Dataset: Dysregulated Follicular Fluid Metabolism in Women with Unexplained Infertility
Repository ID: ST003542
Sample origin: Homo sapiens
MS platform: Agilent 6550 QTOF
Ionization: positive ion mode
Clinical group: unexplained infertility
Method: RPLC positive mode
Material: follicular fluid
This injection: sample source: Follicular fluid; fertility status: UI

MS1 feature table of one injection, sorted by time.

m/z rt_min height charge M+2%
149.0589 21.40 1.0e3 - -
163.0365 21.40 8.1e2 - -
120.0527 21.40 6.0e2 - -
188.0694 21.40 5.3e2 - -
172.0731 21.40 4.2e2 - -
161.0592 21.42 8.5e2 - -
141.0898 21.42 5.5e2 - -
225.1103 21.42 5.0e2 - -
135.0435 21.43 2.0e3 - -
159.1144 21.43 4.1e2 - -
284.2929 21.45 4.7e2 - -
146.9941 21.45 4.3e2 - -
124.0829 21.45 2.7e2 - -
130.0855 21.48 5.3e2 - -
190.8468 21.48 5.3e2 - -
112.0839 21.50 6.2e2 - -
206.9853 21.50 4.9e2 - -
209.1157 21.50 4.5e2 - -
171.0593 21.50 4.4e2 - -
184.0274 21.50 3.9e2 - -
265.2513 21.50 3.7e2 - -
420.6567 21.50 3.7e2 - -
182.0157 21.50 2.8e2 - -
146.0607 21.51 8.3e2 - -
165.0647 21.51 4.6e2 - -
229.0840 21.53 7.0e2 - -
142.9828 21.53 5.2e2 - -
189.9910 21.53 4.9e2 - -
190.9308 21.53 4.3e2 - -
257.0589 21.53 4.3e2 - -
265.0598 21.53 4.1e2 - -
164.9227 21.53 3.5e2 - -
536.5724 21.53 2.8e2 - -
110.0697 21.55 1.4e3 - -
146.0643 21.55 7.2e2 - -
187.0617 21.55 6.5e2 - -
107.5441 21.55 5.5e2 - -
407.1072 21.55 4.6e2 - -
141.9582 21.55 4.1e2 - -
155.0427 21.55 3.9e2 - -
281.2459 21.55 3.6e2 - -
153.0548 21.58 6.7e2 - -
196.8631 21.58 3.6e2 - -
115.0747 21.59 4.8e2 - -
189.9698 21.59 3.5e2 - -
125.0959 21.61 8.4e2 - -
133.0656 21.61 3.7e2 - -
162.1109 21.61 3.1e2 - -
145.0373 21.63 6.7e2 - -
166.0860 21.63 5.6e2 - -
478.6147 21.63 4.2e2 - -
362.6982 21.63 4.0e2 - -
135.0528 21.64 1.4e3 - -
151.0389 21.64 4.9e2 - -
227.0753 21.64 4.8e2 - -
151.0488 21.64 3.8e2 - -
163.1119 21.64 3.2e2 - -
145.0738 21.68 5.2e2 - -
157.0684 21.68 4.2e2 - -
293.2416 21.68 4.1e2 - -
145.1017 21.69 3.5e2 - -
192.9281 21.69 3.3e2 - -
127.0368 21.71 1.3e3 - -
109.0638 21.71 9.6e2 - -
160.0960 21.71 4.7e2 - -
193.0475 21.71 4.3e2 - -
193.0844 21.71 4.1e2 - -
109.0282 21.73 5.5e2 - -
223.0609 21.73 3.0e2 - -
334.1045 21.74 3.1e2 - -
384.3317 21.74 2.9e2 - -
259.0588 21.74 2.9e2 - -
146.0638 21.77 7.7e2 - -
163.0732 21.77 5.8e2 - -
133.9754 21.77 5.1e2 - -
207.0789 21.77 5.0e2 - -
180.0694 21.77 4.6e2 - -
140.0343 21.77 4.6e2 - -
231.0827 21.77 4.2e2 - -
171.1136 21.77 3.6e2 - -
143.0811 21.77 3.4e2 - -
150.0562 21.77 3.0e2 - -
147.0526 21.79 9.1e2 - -
120.1008 21.79 4.9e2 - -
126.0649 21.79 4.7e2 - -
209.1150 21.79 4.1e2 - -
240.0827 21.79 4.0e2 - -
120.0874 21.81 7.2e2 - -
200.0002 21.81 4.4e2 - -
208.1324 21.81 3.3e2 - -
486.6311 21.81 3.0e2 - -
252.1081 21.84 5.2e2 - -
205.0827 21.84 4.5e2 - -
252.7988 21.84 3.3e2 - -
418.6599 21.84 3.3e2 - -
145.0655 21.88 7.6e2 - -
137.0432 21.88 7.5e2 - -
237.0608 21.88 5.7e2 - -
134.0605 21.88 5.0e2 - -
146.0909 21.88 4.1e2 - -
130.0855 21.88 4.0e2 - -
129.1012 21.88 3.5e2 - -
267.0793 21.88 2.5e2 - -
162.0527 21.89 7.5e2 - -
169.0854 21.89 6.9e2 - -
128.1063 21.91 5.6e2 - -
190.9307 21.91 4.3e2 - -
211.0590 21.91 3.6e2 - -
419.3133 21.91 3.3e2 - -
118.0644 21.93 4.8e2 - -
484.6319 21.93 4.1e2 - -
422.6785 21.93 3.2e2 - -
594.5325 21.93 3.0e2 - -
147.0444 21.96 1.4e3 - -
211.0904 21.96 4.7e2 - -
155.1053 21.96 4.5e2 - -
171.0602 21.96 4.5e2 - -
164.0518 21.96 4.2e2 - -
196.8630 21.96 3.8e2 - -
124.0814 21.96 3.4e2 - -
209.1519 21.96 3.1e2 - -
153.0575 21.97 6.2e2 - -
188.0694 21.97 4.8e2 - -
334.1028 21.97 4.5e2 - -
238.0567 21.97 4.3e2 - -
179.1049 21.97 2.9e2 - -
544.5883 21.97 2.7e2 - -
125.0594 21.99 1.1e3 - -
189.9910 21.99 5.3e2 - -
137.1316 21.99 4.8e2 - -
167.0708 21.99 4.1e2 - -
147.1145 21.99 3.2e2 - -
136.9957 21.99 2.9e2 - -
148.0405 22.01 7.4e2 - -
161.0685 22.01 4.8e2 - -
279.2300 22.01 4.8e2 - -
281.2456 22.01 3.9e2 - -
418.6598 22.01 3.5e2 - -
370.7156 22.01 3.4e2 - -
168.0656 22.01 2.7e2 - -
149.0594 22.04 1.1e3 - -
108.0445 22.04 9.1e2 - -
237.1473 22.04 4.9e2 - -
540.5913 22.08 2.8e2 - -
165.0635 22.09 4.5e2 - -
510.8353 22.09 2.7e2 - -
192.8438 22.11 5.7e2 - -
157.0685 22.11 4.7e2 - -
284.2925 22.11 4.0e2 - -
133.9279 22.11 3.0e2 - -
109.0644 22.13 1.0e3 - -
120.0910 22.13 8.4e2 - -
202.1784 22.13 5.6e2 - -
129.1008 22.13 4.7e2 - -
190.0690 22.13 3.2e2 - -
101.0782 22.13 2.8e2 - -
110.0698 22.16 1.3e3 - -
163.0365 22.16 8.8e2 - -
161.0590 22.16 5.6e2 - -
193.0833 22.16 4.3e2 - -
293.2418 22.16 4.2e2 - -
171.1106 22.16 3.3e2 - -
317.2443 22.16 3.0e2 - -
156.0321 22.16 2.4e2 - -
360.7014 22.17 4.1e2 - -
181.1219 22.17 3.9e2 - -
132.8887 22.19 6.9e2 - -
255.0464 22.19 4.7e2 - -
164.0492 22.19 4.0e2 - -
159.1155 22.19 3.8e2 - -
536.5736 22.19 3.5e2 - -
265.0589 22.19 3.4e2 - -
419.3139 22.19 3.2e2 - -
370.7128 22.19 2.9e2 - -
149.0692 22.21 9.2e2 - -
126.0552 22.21 7.8e2 - -
208.1326 22.21 4.6e2 - -
141.9586 22.21 4.0e2 - -
115.0862 22.21 3.8e2 - -
102.0543 22.21 3.8e2 - -
255.1053 22.21 3.0e2 - -
145.0667 22.24 6.6e2 - -
115.0389 22.24 3.2e2 - -
149.0582 22.28 8.5e2 - -
158.1164 22.28 4.7e2 - -
151.0382 22.28 4.6e2 - -
251.1991 22.28 3.9e2 - -
133.9750 22.28 3.8e2 - -
206.9849 22.28 3.5e2 - -
161.0950 22.29 4.2e2 - -
151.0498 22.29 3.8e2 - -
652.4898 22.29 3.2e2 - -
101.0193 22.31 5.8e2 - -
236.1263 22.31 3.7e2 - -
192.9273 22.33 4.3e2 - -
148.0459 22.33 3.9e2 - -
310.0745 22.33 3.9e2 - -
101.0786 22.33 3.4e2 - -
484.6308 22.33 3.3e2 - -
120.0866 22.36 6.9e2 - -
